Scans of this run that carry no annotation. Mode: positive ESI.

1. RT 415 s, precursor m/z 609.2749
productMz = { 609.2812,607.4100,591.2343,590.2673,573.3938,572.3881,565.2965 };
abundance = { 50,100,5,5,5,15,27 };

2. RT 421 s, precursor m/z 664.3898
productMz = { 631.3577,630.3556,629.3522,570.3348,569.3318,408.2462,407.2422,364.2196,363.2162,320.1935,319.1901,293.1758,276.1672,275.1639,232.1410,231.1376,213.1271 };
abundance = { 12,48,100,4,9,8,22,20,68,14,49,7,17,75,9,53,7 };

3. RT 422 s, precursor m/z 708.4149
productMz = { 673.3782,363.2156,319.1897,293.1743,276.1674,275.1635,232.1408,231.1375,161.0806,147.0437,133.0857,118.0576,117.0543 };
abundance = { 5,15,17,12,6,40,5,43,18,9,4,4,100 };

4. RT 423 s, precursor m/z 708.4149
productMz = { 675.3849,674.3820,673.3787,613.3578,408.2460,407.2428,364.2196,363.2163,337.2005,320.1935,319.1901,293.1747,276.1671,275.1639,232.1408,231.1376,213.1266 };
abundance = { 12,44,100,5,6,18,18,62,5,9,44,6,13,59,7,42,7 };

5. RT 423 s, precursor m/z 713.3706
productMz = { 713.3710,695.3759,625.3179,611.3403,598.3298,597.3211,585.2889,491.2469,463.2145,447.2193,419.1823,375.1630,359.1659,331.1711,315.1775,287.1458,271.1514 };
abundance = { 100,1,1,2,1,1,1,1,2,3,1,1,1,1,1,1,1 };

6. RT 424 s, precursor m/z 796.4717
productMz = { 364.2198,363.2185,320.1958,319.1905,293.1754,276.1680,275.1639,232.1415,231.1379,162.0840,161.0806,147.0445,133.0865,129.0916,118.0586,117.0544 };
abundance = { 5,11,6,14,12,6,28,10,42,7,12,9,7,4,8,100 };

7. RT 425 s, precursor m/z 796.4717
productMz = { 763.4391,762.4346,761.4310,408.2462,407.2414,364.2193,363.2157,320.2010,319.1976,276.1749,275.1715,275.1411,231.1453 };
abundance = { 14,59,100,4,10,10,30,7,19,7,30,5,10 };

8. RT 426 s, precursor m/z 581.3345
productMz = { 581.3316,425.2137,287.1458 };
abundance = { 100,5,2 };

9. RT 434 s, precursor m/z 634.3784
productMz = { 601.3492,600.3450,599.3424,581.3309,555.3439,554.3399,553.3367,535.3248,485.3092,468.3038,467.2995,466.2869,465.2845,461.2375,447.2727,423.2734,421.2577,380.2528,379.2469,378.2360,377.2315,359.2216,330.1992,329.1952,321.2061,315.1960,285.1689,221.1168 };
abundance = { 9,39,100,9,7,34,75,7,6,13,27,7,20,5,6,12,14,5,11,5,13,8,5,23,6,11,9,5 };

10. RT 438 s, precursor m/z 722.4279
productMz = { 689.3987,688.3931,687.3942,669.3868,642.3922,641.3881,556.3522,555.3526,512.3281,511.3261,485.3121,468.3039,467.2994,423.2735,373.2232,329.1938,315.1956,285.1696 };
abundance = { 6,35,100,9,14,29,5,9,5,13,4,5,13,10,5,7,4,6 };

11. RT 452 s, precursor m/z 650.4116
productMz = { 650.4199,631.3967,630.3246,617.2976,616.2450,615.4077,613.3531,601.3196,591.3146,584.2778,579.3499,578.3561,577.3571,552.2889,537.2631,531.3063,509.2720,409.2580,365.2310,349.2386,347.2212,335.1854,331.1719,321.2059,303.1963,287.1475,277.1790,259.1707 };
abundance = { 64,100,31,19,16,23,28,27,69,29,50,25,71,20,44,26,51,19,20,17,17,23,20,21,27,19,37,19 };

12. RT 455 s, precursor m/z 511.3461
productMz = { 509.2785,495.2332,494.2646,493.2711,493.2077,480.2395,479.2052,477.3439,453.3051,426.1849,425.1758,349.2597,337.2222,325.1643,319.2124,309.2263,297.1535,291.2163,279.1809,261.1685,251.1861,243.1191,234.1793,233.1744,203.1277,175.1332,146.0905,145.0858 };
abundance = { 7,11,11,14,10,8,10,6,7,6,10,8,8,9,7,18,6,21,7,13,13,6,6,35,31,19,8,100 };

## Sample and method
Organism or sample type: Ostreopsis
Instrument: LTQ Orbitrap Elite
Sample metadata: method: HCD 25 fragmentation; material: culture supernatant; extract: PPL solid phase extraction at pH 2
Dataset: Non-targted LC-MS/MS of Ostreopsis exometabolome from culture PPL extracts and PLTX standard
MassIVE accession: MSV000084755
